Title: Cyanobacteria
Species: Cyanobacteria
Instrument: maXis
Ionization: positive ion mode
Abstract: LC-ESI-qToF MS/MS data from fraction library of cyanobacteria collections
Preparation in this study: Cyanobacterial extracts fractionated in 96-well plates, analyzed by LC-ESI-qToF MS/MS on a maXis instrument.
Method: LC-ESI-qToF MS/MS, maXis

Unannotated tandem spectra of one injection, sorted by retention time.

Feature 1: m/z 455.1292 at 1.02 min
mass_to_charge = [123.042,135.003,177.124,183.009,224.977,252.879,295.005,327.226,339.279,382.069,384.212,385.293,410.060,413.260,423.347,425.086,426.085,438.086,438.256,440.106,441.111,452.518,453.047,453.111,453.212,453.295,453.528,455.132]
intensity = [2,2,2,2,2,2,2,2,2,3,2,2,5,6,2,9,4,2,2,5,7,15,2,3,10,3,5,100]

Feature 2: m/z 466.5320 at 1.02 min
mass_to_charge = [106.947,134.999,151.153,158.963,196.943,210.108,214.250,215.253,216.920,226.953,242.282,243.280,265.965,285.305,306.127,312.293,328.924,330.170,380.834,409.702,425.109,432.266,444.141,458.698,463.272,463.783,464.295,466.535]
intensity = [2,2,3,3,2,2,3,2,2,6,4,2,7,2,2,2,2,2,2,2,2,2,2,2,9,6,2,100]

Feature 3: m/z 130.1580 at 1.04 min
mass_to_charge = [90.985,99.013,100.963,108.019,110.964,112.953,117.005,118.975,126.970,130.160]
intensity = [8,8,6,9,6,6,13,6,8,100]

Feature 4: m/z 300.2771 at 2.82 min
mass_to_charge = [123.044,123.092,129.051,135.042,140.146,150.108,151.077,162.973,180.989,210.150,215.112,219.098,220.935,221.078,223.092,225.048,225.120,231.037,240.992,243.058,249.180,253.163,256.913,257.247,263.726,267.146,281.278,300.277]
intensity = [5,6,4,5,14,6,5,15,5,5,6,8,6,6,5,5,5,5,6,5,6,5,5,11,10,5,5,100]

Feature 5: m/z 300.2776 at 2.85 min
mass_to_charge = [107.060,140.142,145.091,146.052,155.944,162.974,165.079,171.121,180.979,181.022,182.974,197.974,203.049,210.156,212.984,217.095,221.078,221.109,223.085,223.933,225.075,229.033,234.992,240.983,265.104,280.154,283.099,300.277]
intensity = [6,12,6,5,6,11,6,12,5,6,5,7,7,6,7,6,7,10,5,5,6,6,6,9,6,6,7,100]

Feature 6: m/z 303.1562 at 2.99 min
mass_to_charge = [133.069,151.072,156.063,159.081,167.110,170.113,177.092,186.044,187.073,196.080,197.045,205.075,215.150,227.100,231.140,245.096,246.886,247.165,255.041,257.117,258.955,261.079,266.177,277.072,287.050,289.070,301.127,303.156]
intensity = [11,12,14,16,11,11,11,14,22,12,13,11,11,11,15,14,12,11,12,12,13,12,18,11,12,11,19,100]

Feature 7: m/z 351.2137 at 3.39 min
mass_to_charge = [91.057,95.084,125.025,137.061,151.076,156.068,165.082,173.053,177.129,191.110,199.143,203.139,229.126,231.106,249.152,249.190,254.212,262.193,267.156,289.180,292.923,305.173,323.005,331.218,335.184,335.225,349.197,351.213]
intensity = [11,11,10,9,9,10,9,10,9,10,9,10,16,9,10,10,9,9,9,10,11,17,10,11,11,12,59,100]

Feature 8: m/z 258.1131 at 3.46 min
mass_to_charge = [73.005,95.033,122.059,133.001,137.080,138.090,150.088,151.091,152.070,156.140,170.051,178.119,179.128,189.160,194.115,195.111,195.919,199.073,203.091,211.118,216.934,217.095,219.103,238.148,241.089,252.233,256.264,258.114]
intensity = [10,8,10,8,32,8,25,12,16,7,11,26,46,7,17,8,8,8,8,18,7,9,14,10,8,9,8,100]

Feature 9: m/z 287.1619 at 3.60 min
mass_to_charge = [83.034,103.080,113.057,116.108,123.043,128.105,156.136,177.113,180.096,197.042,200.082,201.091,205.112,211.991,217.048,239.087,245.125,250.078,251.907,259.101,267.054,271.095,273.143,273.736,276.152,285.249,285.284,287.161]
intensity = [5,6,5,6,6,6,6,6,7,6,6,7,8,7,6,6,7,6,9,7,7,6,6,6,8,7,10,100]

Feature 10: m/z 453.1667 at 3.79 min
mass_to_charge = [131.084,134.030,139.074,140.071,148.093,172.120,199.112,233.131,266.109,271.059,285.122,299.113,299.164,305.127,311.023,311.090,323.094,333.936,336.880,370.170,387.004,405.369,411.187,413.248,450.247,450.283,451.214,453.170]
intensity = [7,7,9,8,9,9,9,8,8,10,7,8,7,7,7,7,7,9,8,7,7,9,8,7,7,7,8,100]

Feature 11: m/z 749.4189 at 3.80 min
mass_to_charge = [226.947,249.167,269.045,304.127,317.929,330.157,331.194,332.174,339.339,360.895,402.222,406.351,429.042,429.863,437.192,438.196,439.195,439.247,440.816,453.163,541.890,565.834,607.656,643.861,658.766,671.086,675.919]
intensity = [5,5,4,5,6,6,5,4,5,5,4,5,4,4,100,22,11,6,4,4,5,4,5,5,4,4,4]

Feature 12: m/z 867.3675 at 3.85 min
mass_to_charge = [144.983,212.099,226.947,289.103,342.874,407.820,433.227,437.191,438.191,451.224,452.767,453.167,454.172,455.164,456.168,457.179,459.104,465.062,466.213,493.180,510.246,535.889,569.792,791.024]
intensity = [4,6,4,4,7,4,5,14,8,5,4,100,38,12,5,5,4,5,4,5,5,6,4,5]

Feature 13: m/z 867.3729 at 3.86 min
mass_to_charge = [226.950,247.135,277.139,307.987,327.922,332.369,339.104,350.197,376.224,437.191,438.182,438.208,453.167,454.170,455.170,459.854,460.823,477.190,492.349,538.836,552.867,693.837,747.215,773.691,800.386,803.040,844.275,865.418]
intensity = [3,3,4,3,3,2,3,2,3,15,2,6,100,35,14,3,4,3,3,3,2,3,3,3,3,3,3,3]

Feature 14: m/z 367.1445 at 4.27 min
mass_to_charge = [101.018,101.060,109.118,151.074,181.019,195.008,238.064,267.093,273.229,277.074,278.032,287.160,288.165,289.169,297.171,300.114,305.168,306.153,307.966,308.165,311.106,321.144,324.099,325.071,327.112,328.185,349.132,365.182]
intensity = [9,9,7,7,7,7,7,7,9,8,7,100,33,11,7,7,8,9,7,7,7,9,7,7,10,9,10,9]

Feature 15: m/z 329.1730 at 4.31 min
mass_to_charge = [132.088,135.120,145.100,148.949,161.124,162.976,186.927,203.138,211.103,221.041,221.971,228.093,231.078,233.179,244.088,267.268,272.046,283.195,286.278,287.161,288.164,293.167,306.174,307.153,308.906,327.191,327.238,329.172]
intensity = [6,5,5,5,5,5,5,5,5,5,5,5,5,5,7,6,5,5,5,100,23,5,5,6,6,6,7,27]

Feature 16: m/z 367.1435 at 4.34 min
mass_to_charge = [76.025,101.000,109.066,173.902,175.048,189.126,189.989,191.154,207.140,209.018,221.030,229.159,265.904,284.208,287.162,287.316,288.164,289.168,290.167,313.121,319.150,323.119,327.019,329.254,347.177,349.132]
intensity = [8,7,7,7,8,7,7,10,9,7,7,7,6,6,100,6,25,7,8,6,9,6,7,7,7,5]

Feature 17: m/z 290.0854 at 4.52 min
mass_to_charge = [73.089,109.104,135.081,140.107,141.123,142.119,144.096,156.139,157.142,158.140,158.963,159.040,159.118,160.133,168.095,196.011,197.977,209.087,213.097,221.913,227.185,231.979,232.927,237.218,285.085,287.163,288.164,290.087]
intensity = [7,11,8,11,7,7,7,100,12,9,8,7,7,16,10,7,9,9,7,10,8,7,10,8,9,9,12,35]

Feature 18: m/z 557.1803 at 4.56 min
mass_to_charge = [100.077,141.178,156.137,157.143,161.914,168.087,198.916,205.809,222.153,228.019,236.070,241.009,274.145,287.162,288.926,290.005,290.085,290.917,291.090,292.085,339.197,418.862,452.004,471.774,482.921,535.302,536.015,536.232]
intensity = [4,4,43,8,6,4,4,5,5,4,5,5,6,5,5,5,100,4,13,15,5,4,5,4,4,5,6,4]

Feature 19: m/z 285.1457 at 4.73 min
mass_to_charge = [96.092,105.072,115.076,129.094,136.886,142.082,147.129,148.035,213.094,221.113,239.162,253.217,256.177,266.298,267.166,267.198,274.158,278.130,283.135,283.169,285.147]
intensity = [5,4,4,4,5,7,4,4,4,4,5,5,5,4,4,4,5,4,5,5,100]

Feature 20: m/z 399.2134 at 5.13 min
mass_to_charge = [135.056,143.073,155.060,180.867,183.081,184.017,204.956,214.098,256.893,267.168,300.074,306.871,307.873,311.220,313.897,315.188,320.246,322.060,327.703,330.136,331.200,339.248,347.199,352.223,359.214,360.215,393.802,399.211]
intensity = [8,9,10,8,8,8,9,9,8,7,8,12,8,9,8,7,11,8,12,7,8,7,10,7,14,8,8,100]

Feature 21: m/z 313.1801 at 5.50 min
mass_to_charge = [148.084,158.971,161.096,162.102,177.085,180.956,203.958,209.860,219.174,223.020,230.125,237.154,247.087,247.199,249.963,277.138,282.090,288.030,293.213,311.165,311.200,311.259,313.177]
intensity = [4,4,5,3,5,4,5,4,5,3,4,3,4,3,4,5,5,3,3,2,8,4,100]

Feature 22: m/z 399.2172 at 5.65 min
mass_to_charge = [109.109,229.070,247.090,249.115,258.898,261.112,266.916,278.907,286.943,295.952,298.065,314.938,315.200,318.988,321.167,327.218,329.208,331.175,361.229,374.260,375.134,381.222,383.213,395.273,396.370,397.194,397.380,399.211]
intensity = [9,6,8,6,6,7,7,8,7,6,8,8,9,7,8,6,8,7,6,6,6,7,6,7,7,29,7,100]

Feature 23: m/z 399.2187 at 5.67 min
mass_to_charge = [122.098,129.985,140.142,185.077,189.092,190.801,264.901,264.952,275.131,282.902,299.168,303.150,319.244,319.969,321.291,323.947,325.159,327.095,329.168,333.206,336.837,353.244,354.239,383.248,384.285,385.210,397.200,399.215]
intensity = [5,11,5,5,6,6,8,6,7,5,8,6,5,7,5,6,5,5,6,5,5,6,3,6,6,6,8,100]

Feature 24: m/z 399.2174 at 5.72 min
mass_to_charge = [145.008,147.122,178.967,181.122,199.073,215.090,243.947,254.905,281.278,293.213,299.156,301.082,303.154,323.138,333.206,341.208,355.162,357.159,358.209,359.159,360.272,360.715,383.229,385.187,395.277,397.200,397.258,399.214]
intensity = [5,5,5,5,6,4,6,5,5,6,6,5,5,5,6,5,6,6,5,5,6,6,5,6,5,18,5,100]

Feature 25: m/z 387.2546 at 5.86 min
mass_to_charge = [153.090,171.067,179.164,191.105,222.936,231.954,283.085,312.125,319.039,329.210,341.902,344.885,349.207,356.169,371.229,384.226,384.685,385.072,385.147,385.238,385.290,387.251]
intensity = [5,6,4,4,4,5,5,5,4,4,4,4,4,4,6,4,4,4,3,80,4,100]

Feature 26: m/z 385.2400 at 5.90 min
mass_to_charge = [132.089,140.148,150.100,165.125,171.100,172.117,185.025,185.101,191.140,198.108,215.141,219.093,219.202,227.061,239.019,244.085,296.114,301.124,311.011,317.179,327.871,351.255,357.247,369.304,369.981,381.790,383.217,383.264]
intensity = [50,41,43,48,50,57,60,43,50,71,44,42,43,60,43,100,40,41,46,42,44,43,60,59,43,69,47,42]

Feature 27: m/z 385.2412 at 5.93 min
mass_to_charge = [137.061,137.140,159.120,162.968,168.114,203.073,205.131,247.166,270.099,303.119,305.210,316.137,317.175,319.226,341.940,349.232,351.206,362.160,365.245,369.100,383.214,383.303]
intensity = [38,43,42,32,37,35,39,32,33,33,29,31,38,43,41,32,35,32,44,44,100,34]

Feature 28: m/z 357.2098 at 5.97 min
mass_to_charge = [140.139,143.073,156.140,157.101,160.141,165.020,171.011,171.113,172.119,177.155,201.161,209.155,213.122,219.143,231.145,261.161,275.202,279.190,288.926,288.953,294.739,295.286,315.158,317.093,328.043,355.206,355.260]
intensity = [54,57,52,51,60,48,67,60,48,58,48,51,60,42,57,51,51,45,100,55,44,43,50,45,65,71,42]

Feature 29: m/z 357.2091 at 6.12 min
mass_to_charge = [107.087,130.073,171.098,174.982,204.144,208.917,213.135,219.922,228.286,229.099,288.920,294.245,309.200,312.325,316.269,323.247,339.353,354.206,355.171,355.252]
intensity = [91,100,71,64,67,80,89,78,78,69,67,95,67,73,76,95,76,45,78,75]

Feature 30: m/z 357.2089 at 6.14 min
mass_to_charge = [159.076,160.936,173.129,177.092,187.066,189.096,220.948,221.139,229.160,229.195,233.001,251.755,258.897,268.894,288.922,294.235,302.715,310.271,312.902,332.300,334.084,342.192,355.156,355.194,355.249,355.283,355.317,357.204]
intensity = [3,3,4,3,5,3,3,3,3,3,4,3,3,3,3,4,3,4,3,3,3,4,3,4,5,3,3,100]

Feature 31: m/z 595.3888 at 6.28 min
mass_to_charge = [172.112,189.086,200.102,222.162,227.143,260.135,269.962,301.140,301.240,302.139,303.201,314.687,315.194,316.196,317.116,319.228,321.201,331.192,338.054,358.050,394.864,463.317,469.251,509.275,524.858,551.910,592.688,595.381]
intensity = [4,5,4,5,4,6,4,8,4,4,4,4,27,5,8,4,4,4,4,4,4,6,4,7,4,4,4,100]

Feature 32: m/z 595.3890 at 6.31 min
mass_to_charge = [141.053,158.109,183.039,187.148,189.051,191.144,200.102,275.128,287.084,288.928,289.175,301.144,303.191,315.193,316.198,317.119,317.211,320.186,322.865,333.191,348.212,369.084,389.910,419.117,509.272,517.177,591.425,595.383]
intensity = [3,3,3,3,3,3,3,3,3,3,3,4,4,49,14,3,3,4,4,3,3,3,3,4,7,3,3,100]

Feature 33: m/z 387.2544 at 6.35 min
mass_to_charge = [143.088,149.023,159.041,182.111,189.070,197.119,202.896,217.143,223.065,247.174,275.204,283.207,303.125,316.194,317.195,343.882,369.979,372.225,384.706,385.234,385.281,387.250]
intensity = [10,7,7,8,8,7,7,8,9,6,7,8,7,8,6,8,9,6,7,72,16,100]

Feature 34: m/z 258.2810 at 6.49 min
mass_to_charge = [129.994,136.084,148.950,155.111,165.019,165.162,172.063,173.051,178.098,180.994,187.086,188.868,192.941,196.031,201.163,210.102,221.197,229.103,238.960,240.266,256.133,256.263,256.305,258.279]
intensity = [9,8,6,6,8,7,7,7,7,9,10,8,8,9,6,9,7,9,9,7,6,11,9,100]

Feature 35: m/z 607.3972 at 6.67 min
mass_to_charge = [144.076,167.076,173.016,260.937,261.940,270.990,272.956,285.168,289.184,309.214,311.665,315.194,316.194,319.238,332.239,342.203,359.214,403.899,432.800,457.204,509.616,523.232,538.799,560.326,567.466,591.376,603.531,607.399]
intensity = [10,9,8,8,6,6,6,7,9,9,9,100,20,8,8,7,7,7,8,6,7,7,8,6,7,9,8,8]

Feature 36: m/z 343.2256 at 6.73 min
mass_to_charge = [91.054,117.072,141.068,155.106,159.804,165.068,169.102,189.863,209.130,213.128,220.143,223.150,224.147,236.176,240.233,260.079,271.168,279.205,286.302,287.316,294.214,297.193,303.237,318.880,327.203,340.388,341.257,343.225]
intensity = [8,12,9,9,7,9,14,7,8,8,9,8,7,10,9,9,9,9,12,9,9,8,9,8,19,8,12,100]

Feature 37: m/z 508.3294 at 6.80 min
mass_to_charge = [55.053,108.077,116.049,121.038,135.036,172.106,173.079,183.938,204.088,230.099,237.143,249.135,249.163,252.966,325.146,366.686,416.850,447.280,465.165,467.214,468.803,505.160,505.341,506.312,508.329]
intensity = [5,4,4,5,6,5,5,5,5,5,6,6,5,5,6,5,5,6,5,5,7,5,4,6,100]

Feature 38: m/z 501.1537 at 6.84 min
mass_to_charge = [111.114,116.053,156.144,161.139,165.091,172.114,174.119,205.123,226.893,226.953,237.125,254.065,257.074,284.043,305.112,306.992,325.139,380.159,415.170,437.207,455.163,455.248,456.168,456.837,461.199,486.118,499.354,501.152]
intensity = [3,5,5,4,4,11,3,4,3,7,4,3,5,4,3,4,3,3,3,4,4,4,3,4,5,4,4,100]

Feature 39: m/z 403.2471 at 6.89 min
mass_to_charge = [106.072,119.087,129.050,135.027,169.964,184.110,188.992,198.099,207.028,223.129,229.116,234.092,259.120,265.083,277.090,283.272,297.246,307.044,316.977,325.156,333.215,341.202,356.094,365.170,400.310,401.222,401.268,403.247]
intensity = [4,5,4,4,5,5,4,4,4,5,5,5,5,6,4,4,5,4,4,8,4,5,5,5,4,9,6,100]

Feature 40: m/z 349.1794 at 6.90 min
mass_to_charge = [101.000,103.036,142.126,158.932,172.129,176.150,196.127,197.137,199.182,200.174,203.141,204.955,218.166,228.881,264.899,271.134,278.145,305.206,307.020,307.257,309.201,309.907,310.201,312.058,347.165,347.211,349.178]
intensity = [6,6,6,5,5,5,5,6,4,6,6,5,5,4,4,5,6,8,5,5,9,6,11,5,5,6,100]

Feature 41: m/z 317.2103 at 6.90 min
mass_to_charge = [99.085,105.071,115.050,119.087,129.068,133.064,141.064,151.113,158.102,159.120,175.111,182.110,189.041,195.122,203.141,229.155,239.145,240.739,247.294,247.946,255.182,258.275,277.173,299.204,315.145,315.187,315.224,317.208]
intensity = [10,9,9,11,9,10,10,12,9,8,8,10,9,8,15,11,8,8,10,8,8,8,9,8,10,16,18,100]

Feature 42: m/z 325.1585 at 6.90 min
mass_to_charge = [107.080,115.054,119.083,145.033,156.948,169.094,172.119,180.088,185.103,186.223,207.090,221.065,247.241,250.758,260.072,265.193,267.206,268.232,281.183,282.044,284.043,286.311,287.238,287.319,300.057,302.044,323.069,325.158]
intensity = [5,7,13,6,5,5,9,6,5,7,6,6,7,7,5,7,6,5,6,7,6,9,6,6,6,6,8,100]

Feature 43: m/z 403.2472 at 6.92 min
mass_to_charge = [99.050,134.071,149.043,151.108,178.014,192.087,201.048,203.170,217.103,251.013,251.061,253.149,266.114,272.909,317.164,318.180,338.074,341.052,352.061,356.084,365.212,370.066,372.036,374.114,400.865,401.227,401.260,403.245]
intensity = [7,6,7,6,6,5,5,6,6,6,7,5,7,5,12,6,5,5,5,15,6,6,6,5,6,9,12,100]

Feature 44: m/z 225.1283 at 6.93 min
mass_to_charge = [91.057,103.056,105.029,107.103,108.050,117.070,119.082,120.088,127.004,127.055,128.063,129.069,132.060,139.015,145.018,145.068,146.826,147.080,147.121,148.082,149.021,149.094,163.029,166.958,200.975,215.064,216.175,225.129]
intensity = [9,3,3,4,3,3,8,3,3,3,11,5,6,3,3,3,3,100,3,15,3,3,4,3,3,6,3,16]

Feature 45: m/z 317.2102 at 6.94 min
mass_to_charge = [105.069,110.070,117.072,119.086,127.109,141.073,143.082,155.112,159.120,175.113,180.826,183.118,184.019,196.116,199.148,207.028,217.164,225.129,235.204,237.119,237.176,245.194,298.190,303.172,315.107,315.189,315.228,317.208]
intensity = [11,2,2,1,1,1,2,1,1,1,1,1,1,1,1,1,1,2,1,2,1,1,1,2,2,8,3,100]

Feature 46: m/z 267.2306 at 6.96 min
mass_to_charge = [111.117,113.093,147.082,150.053,156.138,157.144,165.163,169.096,171.115,176.118,179.075,185.130,188.120,195.946,205.083,211.840,223.144,237.106,237.214,247.169,265.113,267.229]
intensity = [6,4,8,6,29,5,5,4,6,4,4,4,4,6,4,4,4,4,4,5,4,100]

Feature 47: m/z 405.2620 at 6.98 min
mass_to_charge = [130.006,132.988,182.919,191.110,216.058,268.242,276.121,279.115,283.260,313.864,319.186,320.186,325.155,329.205,338.078,347.212,356.081,357.089,358.083,359.094,359.229,361.064,364.219,387.250,388.247,403.023,403.242,405.261]
intensity = [5,6,5,6,6,5,5,6,5,6,13,11,7,11,8,8,8,8,6,8,5,5,8,25,11,6,38,100]

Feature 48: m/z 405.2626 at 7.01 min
mass_to_charge = [117.067,141.151,166.075,195.083,234.092,267.221,270.983,278.102,279.115,286.130,291.193,319.190,320.194,325.279,332.866,337.066,338.076,347.133,349.188,364.230,365.220,366.160,384.049,386.223,387.251,388.251,402.275,405.260]
intensity = [8,9,10,8,9,11,11,10,10,8,8,13,16,9,8,10,8,19,8,11,10,10,9,9,16,9,15,100]

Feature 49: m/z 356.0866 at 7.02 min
mass_to_charge = [145.069,151.109,161.129,165.020,167.086,169.081,169.195,178.072,181.123,187.060,193.126,198.158,244.091,263.151,269.198,273.186,277.213,287.154,293.208,301.215,321.239,336.653,341.126,344.800,353.144,353.253,354.161,354.341]
intensity = [24,32,30,26,25,24,26,26,28,34,31,25,24,30,24,29,25,26,100,27,27,65,24,25,36,30,24,40]

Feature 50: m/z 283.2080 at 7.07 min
mass_to_charge = [97.969,155.144,157.081,167.089,172.953,199.915,207.100,217.194,240.085,270.921,281.169,281.250]
intensity = [94,77,85,85,85,94,87,77,100,77,87,77]

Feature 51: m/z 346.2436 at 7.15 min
mass_to_charge = [110.062,137.137,141.066,149.131,150.136,161.102,177.086,177.126,189.132,197.079,219.170,232.208,237.144,257.180,267.228,267.275,268.242,269.242,271.118,283.179,285.222,287.175,305.245,326.229,327.224,344.184,344.212,346.244]
intensity = [20,17,13,13,18,13,15,16,18,15,13,13,13,14,81,16,17,20,16,18,14,13,16,20,13,16,14,100]
